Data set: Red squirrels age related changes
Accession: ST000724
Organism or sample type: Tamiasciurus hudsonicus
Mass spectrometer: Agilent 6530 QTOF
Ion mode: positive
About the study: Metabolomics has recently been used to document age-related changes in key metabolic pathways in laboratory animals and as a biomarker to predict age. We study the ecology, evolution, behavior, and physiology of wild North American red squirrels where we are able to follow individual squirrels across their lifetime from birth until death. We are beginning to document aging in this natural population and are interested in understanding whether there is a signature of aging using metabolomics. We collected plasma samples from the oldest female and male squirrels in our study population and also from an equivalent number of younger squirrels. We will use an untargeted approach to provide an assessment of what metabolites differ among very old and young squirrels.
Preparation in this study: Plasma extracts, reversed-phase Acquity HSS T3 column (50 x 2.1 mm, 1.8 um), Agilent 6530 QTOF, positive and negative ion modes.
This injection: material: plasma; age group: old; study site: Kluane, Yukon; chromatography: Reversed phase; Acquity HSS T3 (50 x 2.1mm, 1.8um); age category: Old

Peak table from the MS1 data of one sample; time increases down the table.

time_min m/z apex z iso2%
24.27 173.961 6.1e3 - -
24.27 101.965 5.2e3 - -
24.27 116.986 4.7e3 - -
24.27 167.010 4.0e3 - -
24.27 824.562 3.3e3 - -
24.27 846.536 3.2e3 - -
24.27 803.568 2.9e3 - -
24.27 113.976 2.8e3 - -
24.28 140.995 1.1e4 - -
24.28 794.565 8.2e3 - -
24.28 615.264 5.9e3 1 -
24.28 385.756 5.2e3 2 -
24.28 159.982 5.2e3 - -
24.28 142.990 4.5e3 - -
24.28 182.970 4.5e3 - -
24.28 894.754 4.4e3 1 27
24.28 857.581 3.9e3 - -
24.28 878.566 3.6e3 1 -
24.28 138.972 3.0e3 - -
24.29 145.954 1.6e4 - -
24.29 141.960 9.8e3 - -
24.29 877.727 9.4e3 1 49
24.29 385.754 6.6e3 2 -
24.29 174.958 3.9e3 - -
24.29 862.518 3.3e3 1 -
24.29 850.586 3.3e3 1 -
24.29 599.505 3.1e3 1 -
24.30 99.969 1.4e4 - -
24.30 792.552 1.0e4 1 -
24.30 182.972 4.0e3 - -
24.30 872.541 3.5e3 1 -
24.30 369.353 3.4e3 - -
24.30 766.568 9.2e3 - -
24.30 795.563 4.3e3 1 -
24.30 866.526 4.1e3 1 -
24.30 884.505 3.2e3 1 77
24.31 419.749 1.3e4 2 -
24.31 372.274 8.5e3 2 -
24.31 772.570 4.8e3 - -
24.31 763.052 4.4e3 2 -
24.31 786.569 3.9e3 - -
24.32 420.749 7.1e3 2 -
24.32 810.540 5.7e3 1 44
24.32 884.497 3.2e3 - -
24.32 803.552 3.0e3 - -
24.33 504.346 5.8e3 1 -
24.34 813.542 8.4e3 2 -
24.34 617.279 5.5e3 1 -
24.34 835.565 4.3e3 - -
24.34 822.536 4.2e3 2 -
24.35 816.557 6.2e3 2 -
24.35 825.546 3.1e3 2 -
24.35 422.762 1.6e4 2 -
24.35 435.770 6.7e3 2 -
24.35 755.595 4.4e3 - -
24.36 739.573 1.2e4 - -
24.36 827.050 4.5e3 1 -
24.36 378.272 4.1e3 2 -
24.36 764.534 3.6e3 1 -
24.36 836.039 2.9e3 1 -
24.37 817.556 5.4e3 2 -
24.37 830.052 3.5e3 - -
24.37 704.567 3.3e3 - -
24.37 641.279 2.8e3 1 -
24.37 836.551 2.8e3 - -
24.38 423.770 1.3e4 2 -
24.38 771.574 1.1e4 - -
24.38 814.550 9.0e3 2 -
24.38 432.760 7.2e3 2 -
24.38 812.555 3.1e3 - -
24.39 823.538 4.9e3 2 -
24.39 432.258 3.9e3 - -
24.39 418.748 3.8e3 - -
24.40 801.542 1.6e4 2 -
24.40 478.330 1.2e4 - -
24.40 811.029 6.8e3 1 -
24.40 361.168 6.3e3 1 44
24.42 789.543 8.5e3 2 -
24.42 798.532 4.2e3 2 -
24.42 720.558 3.6e3 1 -
24.50 716.524 4.1e3 - -
24.50 786.532 1.1e4 2 -
24.50 420.259 4.5e3 - -
24.50 381.352 2.8e3 1 -
24.51 478.330 1.4e4 1 -
24.51 407.749 6.9e3 2 -
24.51 591.262 6.5e3 1 -
24.51 406.750 4.1e3 2 -
24.51 854.565 3.0e3 1 -
24.51 860.499 2.8e3 1 -
24.52 804.556 1.6e4 - -
24.52 796.580 7.0e3 1 -
24.52 399.762 5.9e3 2 -
24.52 814.566 4.6e3 - -
24.52 410.762 3.5e3 2 -
24.52 408.747 3.0e3 2 -
24.53 802.548 1.3e4 2 -
24.53 806.055 6.1e3 - -
24.53 812.035 5.9e3 - -
24.53 899.707 5.8e3 1 26
24.53 127.958 4.4e3 - -
24.53 743.599 3.9e3 - -
24.54 811.585 1.8e4 - -
24.54 361.167 5.1e3 1 43
24.54 432.757 4.7e3 2 -
24.54 836.544 3.0e3 2 -
24.54 182.971 2.8e3 - -
24.55 772.581 9.1e3 1 15
24.55 827.556 7.3e3 2 -
24.55 820.581 5.8e3 1 -
24.55 431.756 3.3e3 2 -
24.55 824.545 5.4e3 2 -
24.56 746.570 1.8e4 1 14
24.56 815.559 9.4e3 2 -
24.56 768.575 8.8e3 1 -
24.56 766.544 6.6e3 1 -
24.56 791.050 4.4e3 - -
24.61 812.046 2.8e3 - -
24.62 812.546 1.2e4 2 -
24.63 504.346 1.5e4 1 7
24.63 617.278 6.6e3 1 -
24.63 805.057 5.2e3 - -
24.63 419.756 4.7e3 - -
24.63 764.537 4.4e3 1 -
24.63 791.572 3.3e3 - -
24.63 421.758 3.0e3 - -
24.64 337.168 9.5e3 1 40
24.64 433.267 3.5e3 2 -
24.64 421.754 3.2e3 2 -
24.64 159.983 2.9e3 - -
24.65 145.955 1.0e4 1 14
24.65 385.280 8.8e3 2 -
24.65 99.969 8.2e3 - -
24.65 140.995 7.9e3 - -
24.65 420.757 6.0e3 2 -
24.65 777.064 5.5e3 2 -
24.65 127.958 5.2e3 - -
24.65 173.962 3.8e3 - -
24.65 868.540 3.5e3 1 -
24.65 787.048 3.2e3 - -
24.65 886.512 3.2e3 1 61
24.65 414.777 2.9e3 2 -
24.65 168.982 1.8e4 1 5
24.65 84.960 1.6e4 - -
24.65 141.959 6.6e3 - -
24.65 842.567 3.8e3 1 -
24.65 101.965 3.4e3 - -
24.65 116.986 3.3e3 - -
24.65 381.351 3.1e3 1 -
24.65 142.990 2.9e3 - -
24.66 798.047 3.2e3 1 -
24.66 405.769 3.2e3 2 -
24.68 820.580 1.3e4 1 -
24.68 894.753 4.5e3 1 38
24.68 823.575 3.7e3 - -
24.68 826.546 3.0e3 - -
24.68 780.072 2.8e3 - -
24.69 718.574 4.9e3 1 23
24.69 819.052 4.4e3 - -
24.69 824.564 3.4e3 - -
24.69 781.068 2.9e3 - -
24.70 788.570 1.8e4 1 84
24.70 877.726 7.4e3 1 -
24.70 671.573 5.4e3 1 21
24.70 905.756 5.0e3 1 63
24.70 879.737 4.9e3 1 -
24.70 903.742 4.8e3 1 -
24.70 819.063 4.2e3 - -
24.70 669.558 3.1e3 1 -
24.70 925.516 4.2e3 1 34
24.70 909.769 3.3e3 1 -
24.71 828.561 4.0e3 2 -
24.72 591.263 8.0e3 1 14
24.72 832.064 3.0e3 - -
24.73 792.584 1.5e4 1 -
24.73 724.527 3.2e3 1 -
24.75 417.769 5.3e3 2 -
24.75 743.571 4.5e3 - -
24.75 436.778 4.4e3 2 -
24.75 643.297 3.2e3 1 -
24.75 822.582 6.1e3 1 -
24.75 643.293 4.0e3 1 -
24.75 478.330 4.0e3 1 -
24.75 814.586 3.8e3 - -
24.76 530.361 4.3e3 1 -
24.76 386.762 4.1e3 2 -
24.76 830.069 3.8e3 - -
24.76 605.279 3.3e3 1 -
24.77 424.778 1.6e4 2 -
24.77 433.766 4.1e3 2 -
24.78 405.770 1.3e4 2 -
24.78 337.167 4.9e3 - -
24.78 820.060 4.8e3 1 -
24.78 492.345 4.8e3 1 -
24.78 817.570 3.9e3 - -
24.79 816.571 6.5e3 2 -
24.79 798.056 5.3e3 - -
24.79 801.058 3.9e3 - -
24.79 800.568 3.8e3 - -
24.80 825.557 3.8e3 2 -
24.83 813.042 6.5e3 1 -
24.83 619.294 5.6e3 1 17
24.83 788.587 4.7e3 - -
24.83 796.063 3.0e3 - -
24.84 803.556 1.5e4 2 -
24.84 420.756 1.1e4 2 -
24.84 335.152 2.8e3 1 -
24.85 742.543 9.2e3 1 -
24.85 421.756 6.3e3 2 -
24.85 506.362 5.5e3 1 -
24.85 419.757 3.2e3 - -
24.85 790.573 1.2e4 - -
24.85 412.770 6.2e3 - -
24.86 791.562 1.3e4 2 -
24.86 795.067 4.6e3 - -
24.86 805.559 3.4e3 - -
24.87 800.556 5.0e3 - -
24.87 795.059 4.5e3 - -
24.87 819.596 4.3e3 - -
24.88 801.558 4.5e3 - -
24.88 802.046 3.1e3 - -
24.89 766.573 9.4e3 - -
24.90 391.777 4.0e3 2 -
24.91 788.548 1.0e4 2 -
24.91 339.183 9.5e3 1 40
24.92 781.058 6.0e3 1 -
24.92 421.267 5.6e3 2 -
24.92 771.571 4.9e3 2 -
24.92 407.757 4.7e3 2 -
24.93 767.578 5.3e3 - -
24.94 591.263 7.1e3 1 15
24.94 781.576 6.9e3 - -
24.94 844.549 4.5e3 - -
24.94 790.560 4.2e3 - -
24.95 758.579 7.9e3 - -
24.95 802.570 4.9e3 1 -
24.95 808.069 3.8e3 - -
24.95 840.549 3.0e3 - -
24.95 140.995 9.6e3 - -
24.95 141.959 9.1e3 - -
24.95 813.591 4.7e3 - -
24.95 850.554 3.5e3 1 -
24.96 99.969 1.1e4 - -
24.96 733.619 7.8e3 1 -
24.96 756.587 5.5e3 - -
24.96 805.592 4.7e3 - -
24.96 174.958 3.9e3 - -
24.96 755.605 2.8e3 - -
24.97 145.954 1.3e4 - -
24.97 116.986 5.1e3 - -
24.97 899.708 4.9e3 1 37
24.97 167.010 4.0e3 - -
24.97 138.972 3.0e3 - -
24.98 416.779 1.0e4 2 -
24.98 819.579 6.0e3 2 -
24.98 817.061 5.0e3 - -
24.98 844.565 4.6e3 1 -
24.98 426.766 3.1e3 2 -
24.99 425.771 5.7e3 2 -
24.99 173.961 5.2e3 - -
24.99 169.984 4.5e3 - -
24.99 445.766 3.0e3 2 -
25.00 436.777 1.8e4 2 -
25.00 186.981 1.2e4 1 -
25.00 748.586 9.4e3 1 -
25.00 127.957 6.6e3 - -
25.00 619.293 5.6e3 1 -
25.00 182.970 4.1e3 - -
25.00 142.990 4.0e3 - -
25.00 834.072 3.8e3 - -
25.00 603.301 2.9e3 - -
25.00 113.976 2.9e3 - -
25.00 445.367 5.6e3 - -
25.00 101.965 5.1e3 - -
25.00 159.982 4.1e3 - -
25.00 809.062 2.8e3 - -
25.01 838.601 5.6e3 - -
25.01 833.072 3.5e3 - -
25.01 774.596 3.2e3 1 -
25.01 392.287 3.1e3 2 -
25.02 767.600 9.0e3 - -
25.02 814.564 5.1e3 1 -
25.02 824.587 2.8e3 - -
25.02 421.771 2.8e3 - -
25.03 820.583 1.4e4 1 -
25.03 504.345 7.4e3 1 -
25.03 822.593 6.1e3 - -
25.03 805.574 6.0e3 2 -
25.03 637.477 2.9e3 - -
25.04 821.080 5.2e3 2 -
25.04 434.270 3.3e3 - -
25.04 434.769 2.9e3 - -
25.04 617.283 2.8e3 1 -
25.05 818.073 8.9e3 1 -
25.05 506.361 8.1e3 1 11
25.05 826.560 4.8e3 2 -
25.05 361.168 4.7e3 1 37
25.05 433.763 4.5e3 - -
25.06 829.572 1.0e4 2 -
25.06 839.063 4.3e3 1 36
25.07 839.057 5.1e3 1 31
25.10 768.558 6.4e3 1 -
25.20 815.060 7.6e3 2 -
25.20 817.574 4.7e3 2 -
25.20 827.067 3.5e3 - -
25.21 798.599 1.5e4 1 -
25.21 726.545 6.0e3 1 -
25.21 766.540 5.1e3 1 -
25.22 506.361 1.4e4 1 -
25.22 337.168 7.2e3 1 -
25.22 421.764 6.5e3 2 -
25.22 420.764 4.2e3 2 -
25.23 782.592 7.4e3 1 -
25.23 424.778 6.0e3 2 -
25.23 434.275 4.7e3 - -
25.23 422.263 3.7e3 1 -
25.23 785.587 3.7e3 - -
25.24 820.588 6.9e3 - -
25.24 830.581 4.7e3 - -
25.24 870.560 3.8e3 - -
25.24 422.764 3.5e3 2 -
25.24 840.067 3.1e3 - -
25.24 888.533 3.0e3 1 63
25.24 804.584 2.8e3 - -
25.25 720.590 8.8e3 1 12
25.25 437.786 4.6e3 2 -
25.25 821.079 3.3e3 - -
25.25 742.573 3.2e3 1 -
25.25 804.572 2.9e3 - -
25.25 771.626 5.2e3 - -
25.25 827.571 4.0e3 2 -
25.26 817.667 8.0e3 - -
25.26 839.639 7.1e3 - -
25.26 834.084 3.3e3 - -
25.27 339.170 4.0e3 1 -
25.28 876.563 3.4e3 1 -
25.28 802.595 3.1e3 - -
25.28 800.071 2.8e3 - -
25.29 819.078 6.2e3 1 -
25.29 406.777 5.7e3 2 -
25.29 816.598 3.3e3 - -
25.30 758.597 1.2e4 1 40
25.30 759.614 7.0e3 - -
25.30 822.085 6.6e3 1 -
25.30 780.577 4.9e3 1 -
25.30 828.568 3.5e3 - -
25.30 339.174 3.5e3 1 -
25.30 532.377 3.7e3 1 -
25.30 832.082 2.9e3 - -
25.31 807.578 3.4e3 - -
25.32 429.372 5.4e3 1 -
25.32 823.591 3.5e3 - -
25.32 645.309 3.3e3 1 -
25.33 795.596 3.3e3 - -
25.33 785.597 3.1e3 - -
25.33 185.988 2.9e3 - -
25.34 866.545 3.6e3 1 -
25.35 818.602 1.6e4 1 51
25.35 404.781 6.7e3 2 -
25.35 605.311 4.2e3 1 -
25.35 842.595 3.5e3 1 -
25.35 892.556 3.1e3 - -
25.35 685.554 6.3e3 1 21
25.35 758.579 5.8e3 - -
25.35 840.592 5.7e3 - -
25.35 214.988 2.8e3 - -
25.36 669.559 7.3e3 1 -
25.36 899.710 6.4e3 1 -
25.36 905.756 5.2e3 1 69
25.36 671.573 4.7e3 1 18
25.36 965.704 2.9e3 1 54
25.37 750.542 1.4e4 1 -
25.37 383.757 4.1e3 2 -
25.38 776.568 8.7e3 1 23
25.38 663.497 5.8e3 1 -
25.38 431.786 3.8e3 - -
25.38 603.300 2.8e3 1 -
25.39 870.580 3.0e3 1 -
25.40 854.565 3.0e3 1 -
25.40 392.780 5.5e3 2 -
25.42 762.634 4.6e3 - -
25.42 808.100 4.0e3 1 -
25.42 799.087 2.9e3 2 -
25.43 399.296 1.4e4 2 -
25.43 805.095 6.1e3 2 -
25.43 426.789 5.9e3 2 -
25.43 363.181 4.1e3 - -
25.44 428.792 3.8e3 - -
25.44 435.772 3.2e3 2 -
25.45 419.786 5.9e3 - -
25.45 843.593 3.8e3 2 -
25.46 437.785 5.2e3 2 -
25.46 826.088 4.1e3 - -
25.47 816.599 9.5e3 1 -
25.49 831.588 1.1e4 2 -
25.49 434.772 6.0e3 2 -
25.49 433.771 3.3e3 - -
25.50 840.586 5.7e3 2 -
25.50 363.184 5.1e3 1 52
25.50 833.087 3.3e3 1 -
